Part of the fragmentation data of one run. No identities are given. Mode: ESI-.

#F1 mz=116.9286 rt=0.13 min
strong (>30%): 116.9284
medium (5-30%): 116.9456

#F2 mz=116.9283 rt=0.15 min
strong (>30%): 116.9275

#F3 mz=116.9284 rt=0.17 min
strong (>30%): 116.9299

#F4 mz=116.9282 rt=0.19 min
strong (>30%): 116.9290
medium (5-30%): 100.9252

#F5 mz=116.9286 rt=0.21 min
strong (>30%): 100.9253

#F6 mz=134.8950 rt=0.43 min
strong (>30%): 134.8931

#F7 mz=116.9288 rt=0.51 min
strong (>30%): 116.9278

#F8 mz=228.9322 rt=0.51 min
strong (>30%): 188.9395
medium (5-30%): 206.9482

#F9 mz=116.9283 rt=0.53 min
strong (>30%): 116.9270

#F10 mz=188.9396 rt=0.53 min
strong (>30%): 126.9040
medium (5-30%): 146.0297

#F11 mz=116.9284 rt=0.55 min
strong (>30%): 116.9280

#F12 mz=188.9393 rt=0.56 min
strong (>30%): 188.9414 126.9043

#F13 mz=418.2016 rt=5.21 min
strong (>30%): 418.1963 310.8746 190.0905 163.0962

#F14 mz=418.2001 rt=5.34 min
strong (>30%): 418.1963 310.1352 201.1158 190.0989 163.0864
medium (5-30%): 312.9137 199.0974 191.1046 148.0653 118.0424

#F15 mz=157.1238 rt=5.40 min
strong (>30%): 116.9504 116.8653

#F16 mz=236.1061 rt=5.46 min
strong (>30%): 177.0945

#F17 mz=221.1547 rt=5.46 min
strong (>30%): 221.1544 220.1489

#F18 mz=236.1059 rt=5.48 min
strong (>30%): 192.1142

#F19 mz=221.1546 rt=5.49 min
strong (>30%): 221.1555 220.1463

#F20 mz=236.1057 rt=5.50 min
strong (>30%): 218.0971

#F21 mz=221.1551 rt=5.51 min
strong (>30%): 221.1532 220.1479

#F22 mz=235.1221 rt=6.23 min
strong (>30%): 235.1216 220.0985 218.0944 190.1017 177.0924

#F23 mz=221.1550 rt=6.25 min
strong (>30%): 221.1564
medium (5-30%): 156.9453

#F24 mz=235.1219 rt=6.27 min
strong (>30%): 235.1215 220.0996 218.0928 207.1368 177.0914
medium (5-30%): 217.1122 208.1428

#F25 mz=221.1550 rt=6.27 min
strong (>30%): 221.1556
medium (5-30%): 123.0555

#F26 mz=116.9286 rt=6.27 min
strong (>30%): 116.9287 100.9247

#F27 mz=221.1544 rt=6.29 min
strong (>30%): 221.1544
medium (5-30%): 178.0931

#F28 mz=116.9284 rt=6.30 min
strong (>30%): 116.9291 100.9263

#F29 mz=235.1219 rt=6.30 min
strong (>30%): 220.0980 177.0919
medium (5-30%): 201.0866

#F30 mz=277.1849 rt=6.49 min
strong (>30%): 277.1855

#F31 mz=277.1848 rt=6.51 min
strong (>30%): 277.1852

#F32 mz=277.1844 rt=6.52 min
strong (>30%): 277.1848

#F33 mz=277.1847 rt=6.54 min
strong (>30%): 277.1858 277.1696

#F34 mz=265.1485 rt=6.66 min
strong (>30%): 265.1454

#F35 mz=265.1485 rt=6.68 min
strong (>30%): 265.1485

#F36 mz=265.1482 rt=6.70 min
strong (>30%): 265.1474

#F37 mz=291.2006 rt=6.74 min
strong (>30%): 291.1992
medium (5-30%): 235.1209

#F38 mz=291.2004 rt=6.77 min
strong (>30%): 291.2016
medium (5-30%): 186.9162

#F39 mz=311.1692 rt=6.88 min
strong (>30%): 311.1700
medium (5-30%): 204.9716

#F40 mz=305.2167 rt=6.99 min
strong (>30%): 305.2151 289.1674

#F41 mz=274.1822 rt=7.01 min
strong (>30%): 217.1107 188.9398
medium (5-30%): 274.1829 218.1098

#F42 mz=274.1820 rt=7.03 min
strong (>30%): 217.1116 188.9395
medium (5-30%): 274.1811 218.1166 206.9493 183.2314

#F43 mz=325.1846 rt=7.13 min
strong (>30%): 325.1838
medium (5-30%): 183.0092

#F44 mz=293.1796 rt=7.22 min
strong (>30%): 293.1816 221.1568 220.1464 188.9398
medium (5-30%): 206.9494

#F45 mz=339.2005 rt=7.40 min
strong (>30%): 339.1995

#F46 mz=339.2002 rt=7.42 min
strong (>30%): 339.1985
medium (5-30%): 144.9777

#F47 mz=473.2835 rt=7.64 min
strong (>30%): 473.2831
medium (5-30%): 366.9688

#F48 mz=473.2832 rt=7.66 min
strong (>30%): 473.2820
medium (5-30%): 400.8715

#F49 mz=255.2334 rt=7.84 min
strong (>30%): 255.2328

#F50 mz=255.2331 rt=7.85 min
strong (>30%): 255.2335

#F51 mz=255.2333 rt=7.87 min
strong (>30%): 255.2334

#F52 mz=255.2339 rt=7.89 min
strong (>30%): 255.2338

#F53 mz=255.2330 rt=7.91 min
strong (>30%): 255.2320

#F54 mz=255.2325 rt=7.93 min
strong (>30%): 255.2332
medium (5-30%): 116.9273

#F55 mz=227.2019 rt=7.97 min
strong (>30%): 227.2021
medium (5-30%): 188.9437

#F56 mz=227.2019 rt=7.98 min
strong (>30%): 227.2020
medium (5-30%): 188.9384

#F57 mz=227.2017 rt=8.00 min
strong (>30%): 227.2022
medium (5-30%): 122.9663

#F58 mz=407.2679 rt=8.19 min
strong (>30%): 389.2555
medium (5-30%): 407.2637 391.2289 390.2565 388.3159

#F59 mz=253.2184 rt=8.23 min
strong (>30%): 188.9404

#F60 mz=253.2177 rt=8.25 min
strong (>30%): 253.2180 154.9491

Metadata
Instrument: Bruker timsTOF
Run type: blank
Title: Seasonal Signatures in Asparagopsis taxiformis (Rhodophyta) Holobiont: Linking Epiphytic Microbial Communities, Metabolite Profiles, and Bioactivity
